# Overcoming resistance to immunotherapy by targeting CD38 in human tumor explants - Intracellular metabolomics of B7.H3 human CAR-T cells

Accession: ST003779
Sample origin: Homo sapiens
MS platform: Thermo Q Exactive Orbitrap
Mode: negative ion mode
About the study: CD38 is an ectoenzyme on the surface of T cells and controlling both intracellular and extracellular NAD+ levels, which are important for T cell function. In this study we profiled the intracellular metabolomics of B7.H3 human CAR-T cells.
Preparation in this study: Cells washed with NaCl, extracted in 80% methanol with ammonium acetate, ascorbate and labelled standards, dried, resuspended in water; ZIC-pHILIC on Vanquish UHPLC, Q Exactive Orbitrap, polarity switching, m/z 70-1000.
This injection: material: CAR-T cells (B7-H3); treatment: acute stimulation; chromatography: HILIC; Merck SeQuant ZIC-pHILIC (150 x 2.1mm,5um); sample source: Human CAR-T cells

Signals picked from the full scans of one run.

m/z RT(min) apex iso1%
209.056 2.08 1.5e5 -
448.306 2.10 7.1e5 28
317.041 2.10 3.9e5 -
225.007 2.10 2.6e5 -
290.078 2.10 1.6e5 -
351.033 2.12 3.1e5 -
219.077 2.12 2.2e5 -
189.066 2.12 1.5e5 -
213.022 2.14 1.1e6 -
285.062 2.14 3.0e5 -
514.283 2.14 2.4e5 -
180.030 2.14 2.2e5 -
289.046 2.14 2.2e5 -
241.072 2.14 2.0e5 -
425.138 2.14 1.6e5 -
301.130 2.16 9.4e5 15
171.102 2.16 9.0e5 9
247.119 2.16 4.5e5 -
331.141 2.16 2.6e5 -
228.160 2.16 2.1e5 -
271.119 2.16 1.6e5 -
245.104 2.18 1.4e6 15
477.117 2.18 8.9e5 -
301.120 2.18 7.0e5 16
421.091 2.18 7.0e5 -
403.126 2.18 5.4e5 -
111.045 2.18 2.9e5 -
261.099 2.18 2.7e5 -
127.076 2.18 2.1e5 -
145.087 2.18 1.9e5 -
183.102 2.18 1.9e5 -
312.072 2.18 1.7e5 -
419.121 2.18 1.6e5 -
297.134 2.20 1.4e6 16
526.164 2.20 7.1e5 -
246.088 2.20 6.1e5 -
248.103 2.20 5.3e5 -
204.077 2.20 5.0e5 -
276.099 2.20 4.6e5 -
267.062 2.20 4.6e5 -
320.088 2.20 4.3e5 -
277.082 2.20 4.3e5 -
258.119 2.20 3.4e5 -
185.027 2.20 3.1e5 -
272.140 2.20 2.8e5 -
207.077 2.20 2.7e5 -
561.147 2.20 2.5e5 -
274.083 2.20 2.5e5 -
164.059 2.20 2.4e5 -
255.113 2.20 2.3e5 -
149.060 2.20 2.2e5 -
321.072 2.20 2.1e5 -
505.120 2.20 2.0e5 -
247.072 2.20 2.0e5 -
318.073 2.20 1.8e5 -
271.045 2.20 1.6e5 -
262.083 2.20 1.5e5 -
149.046 2.22 1.4e6 -
228.089 2.22 1.4e6 -
105.046 2.22 1.4e6 -
179.057 2.22 1.4e6 -
83.025 2.22 1.3e6 -
158.047 2.22 1.3e6 -
124.051 2.22 1.3e6 -
174.067 2.22 1.3e6 -
212.094 2.22 1.2e6 -
138.067 2.22 1.2e6 -
203.093 2.22 1.2e6 -
178.062 2.22 1.2e6 -
190.073 2.22 1.2e6 -
191.093 2.22 1.2e6 -
173.046 2.22 1.2e6 -
210.078 2.22 1.1e6 -
237.088 2.22 1.1e6 -
183.067 2.22 1.1e6 -
166.062 2.22 1.1e6 -
81.046 2.22 1.1e6 -
255.099 2.22 1.0e6 -
196.062 2.22 1.0e6 -
137.035 2.22 1.0e6 -
134.072 2.22 9.9e5 -
119.025 2.22 9.8e5 -
230.104 2.22 9.8e5 -
241.084 2.22 9.7e5 -
242.104 2.22 9.3e5 -
267.098 2.22 9.1e5 -
239.104 2.22 9.0e5 -
146.036 2.22 8.9e5 -
174.078 2.22 8.9e5 -
158.072 2.22 8.8e5 -
205.073 2.22 8.6e5 -
215.105 2.22 8.6e5 -
164.083 2.22 8.6e5 -
243.099 2.22 8.5e5 -
211.073 2.22 8.5e5 -
176.083 2.22 8.3e5 -
199.073 2.22 8.3e5 -
90.009 2.22 8.2e5 -
161.083 2.22 8.1e5 -
213.089 2.22 7.9e5 -
